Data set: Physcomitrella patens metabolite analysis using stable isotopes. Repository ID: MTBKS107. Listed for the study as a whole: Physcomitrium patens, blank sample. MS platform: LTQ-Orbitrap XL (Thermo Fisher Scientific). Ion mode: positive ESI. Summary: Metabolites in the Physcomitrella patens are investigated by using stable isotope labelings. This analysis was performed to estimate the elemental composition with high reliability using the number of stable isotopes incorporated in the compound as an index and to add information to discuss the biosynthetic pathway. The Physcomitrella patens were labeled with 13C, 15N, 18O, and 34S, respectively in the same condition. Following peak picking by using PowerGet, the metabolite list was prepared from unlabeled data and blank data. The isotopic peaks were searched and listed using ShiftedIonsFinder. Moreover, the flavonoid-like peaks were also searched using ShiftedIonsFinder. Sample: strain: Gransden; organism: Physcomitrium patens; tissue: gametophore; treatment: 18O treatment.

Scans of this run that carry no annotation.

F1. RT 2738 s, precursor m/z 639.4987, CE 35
621.476;100%
547.493;55%
529.513;15%
565.537;11%
337.286;10%
287.259;10%
583.412;7%
335.234;7%
435.409;6%
555.530;5%

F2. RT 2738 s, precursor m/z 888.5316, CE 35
663.345;100%
850.398;96%
870.312;86%
869.434;71%
774.633;57%
852.272;55%
591.437;53%
729.310;53%
697.424;51%
760.683;51%

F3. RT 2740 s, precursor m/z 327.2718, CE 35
309.158;100%
296.103;24%
310.246;19%
213.066;9%
249.214;8%
227.244;5%
291.179;4%
143.155;4%
155.084;4%
128.988;4%

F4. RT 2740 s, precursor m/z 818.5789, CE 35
639.451;100%
800.067;60%
335.388;55%
782.687;41%
648.401;38%
604.526;27%
561.632;26%
621.609;26%
677.484;24%
541.366;20%

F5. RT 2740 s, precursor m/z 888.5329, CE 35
869.789;100%
847.540;59%
631.530;51%
577.486;47%
595.528;40%
802.469;34%
587.258;33%
879.156;31%
695.435;31%
828.516;30%

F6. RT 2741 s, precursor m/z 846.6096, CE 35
828.376;100%
667.487;87%
813.659;49%
381.066;38%
818.130;31%
705.884;27%
658.444;23%
603.679;23%
363.385;23%
649.556;19%

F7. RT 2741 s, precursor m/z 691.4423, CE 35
529.348;100%
655.487;8%
673.416;7%
511.527;5%
527.474;3%
541.369;2%
553.467;2%
637.398;2%
437.422;2%
619.478;2%

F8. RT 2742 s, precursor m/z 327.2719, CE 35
309.186;100%
310.259;22%
296.187;20%
249.272;10%
213.138;7%
129.026;6%
227.129;5%
143.049;4%
281.103;4%
291.321;4%

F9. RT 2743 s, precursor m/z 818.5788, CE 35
639.589;100%
335.299;69%
800.856;57%
543.338;31%
591.460;24%
782.329;17%
375.121;16%
800.194;16%
562.596;16%
628.929;16%

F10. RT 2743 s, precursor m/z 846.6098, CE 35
667.742;100%
363.273;63%
732.620;49%
666.584;45%
800.255;44%
365.299;43%
827.557;40%
649.478;40%
295.248;39%
828.436;35%

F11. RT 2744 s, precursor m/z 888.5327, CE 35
870.426;100%
741.325;70%
783.559;69%
727.769;58%
844.595;56%
370.964;56%
403.495;51%
751.676;51%
871.911;44%
577.551;44%

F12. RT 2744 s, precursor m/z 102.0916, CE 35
60.137;100%
81.651;38%
90.507;11%
74.121;9%
84.012;1%

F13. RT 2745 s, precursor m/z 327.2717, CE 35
309.219;100%
310.218;16%
213.023;7%
249.280;7%
296.196;6%
291.187;5%
227.062;5%
281.343;5%
143.133;4%
129.040;4%

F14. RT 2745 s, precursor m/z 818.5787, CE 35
639.319;100%
335.160;64%
799.914;54%
783.069;44%
677.460;43%
455.202;26%
751.563;23%
619.667;23%
749.767;23%
661.322;22%

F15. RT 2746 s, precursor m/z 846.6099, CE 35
667.595;100%
787.299;62%
649.231;49%
666.880;39%
828.099;39%
541.441;34%
631.376;31%
327.244;28%
561.414;28%
707.536;27%

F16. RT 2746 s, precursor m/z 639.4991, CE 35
621.425;100%
547.531;47%
565.440;19%
529.417;11%
335.272;11%
337.378;9%
285.168;9%
505.408;7%
463.405;6%
287.299;6%

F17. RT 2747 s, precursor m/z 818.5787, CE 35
801.465;100%
640.545;48%
548.681;44%
657.370;31%
759.370;27%
272.203;25%
361.124;23%
380.466;20%
766.285;20%
702.898;20%

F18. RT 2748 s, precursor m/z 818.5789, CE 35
639.487;100%
335.261;36%
621.535;16%
783.335;8%
337.315;7%
547.407;6%
799.438;5%
361.348;4%
801.416;3%
800.450;3%

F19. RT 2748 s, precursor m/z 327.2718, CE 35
309.195;100%
249.283;7%
213.050;7%
291.168;6%
227.186;5%
129.088;4%
155.159;3%
281.237;3%
169.102;2%
157.143;2%

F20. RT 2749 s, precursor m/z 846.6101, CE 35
363.336;100%
613.680;47%
335.339;43%
809.954;40%
649.301;35%
811.458;33%
828.525;32%
589.485;30%
783.152;30%
631.309;24%

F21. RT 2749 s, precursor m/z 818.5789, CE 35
640.524;100%
335.287;72%
801.497;69%
745.112;45%
603.502;39%
775.891;35%
647.717;29%
336.199;27%
790.492;25%
574.394;22%

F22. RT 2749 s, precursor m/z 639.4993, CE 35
621.416;100%
547.535;43%
565.462;23%
529.445;14%
287.263;10%
285.271;10%
337.271;8%
603.544;8%
501.409;8%
335.371;8%

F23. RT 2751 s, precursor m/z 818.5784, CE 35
639.456;100%
335.281;35%
621.595;16%
783.299;10%
337.372;7%
547.580;6%
801.116;4%
620.994;4%
361.269;3%
799.008;3%

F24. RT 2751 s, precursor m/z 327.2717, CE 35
309.314;100%
249.282;8%
227.021;8%
213.072;7%
129.062;7%
291.208;6%
143.095;5%
281.111;5%
155.031;3%
111.124;3%

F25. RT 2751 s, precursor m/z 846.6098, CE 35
667.595;100%
810.567;40%
823.689;31%
800.531;25%
325.307;22%
684.790;22%
555.021;21%
826.124;20%
646.546;20%
365.412;20%

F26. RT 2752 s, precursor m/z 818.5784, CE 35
640.407;100%
801.162;84%
796.963;76%
802.905;61%
619.301;58%
658.534;58%
549.737;52%
350.912;47%
617.419;45%
449.242;40%

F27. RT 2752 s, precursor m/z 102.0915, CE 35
60.137;100%
81.669;27%
74.157;10%
90.242;9%
61.192;2%

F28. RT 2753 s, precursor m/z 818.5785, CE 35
639.420;100%
335.279;38%
621.483;17%
638.812;7%
337.319;7%
783.536;5%
801.020;5%
547.509;5%
361.229;5%
782.933;4%

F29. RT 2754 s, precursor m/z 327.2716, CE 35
309.155;100%
249.215;9%
213.158;6%
227.102;6%
129.122;4%
291.270;3%
281.130;3%
199.004;3%
296.162;3%
143.107;2%

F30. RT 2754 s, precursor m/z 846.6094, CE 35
667.279;100%
828.311;79%
667.885;75%
691.559;47%
363.309;38%
649.807;37%
808.333;34%
592.385;29%
655.601;28%
452.359;22%
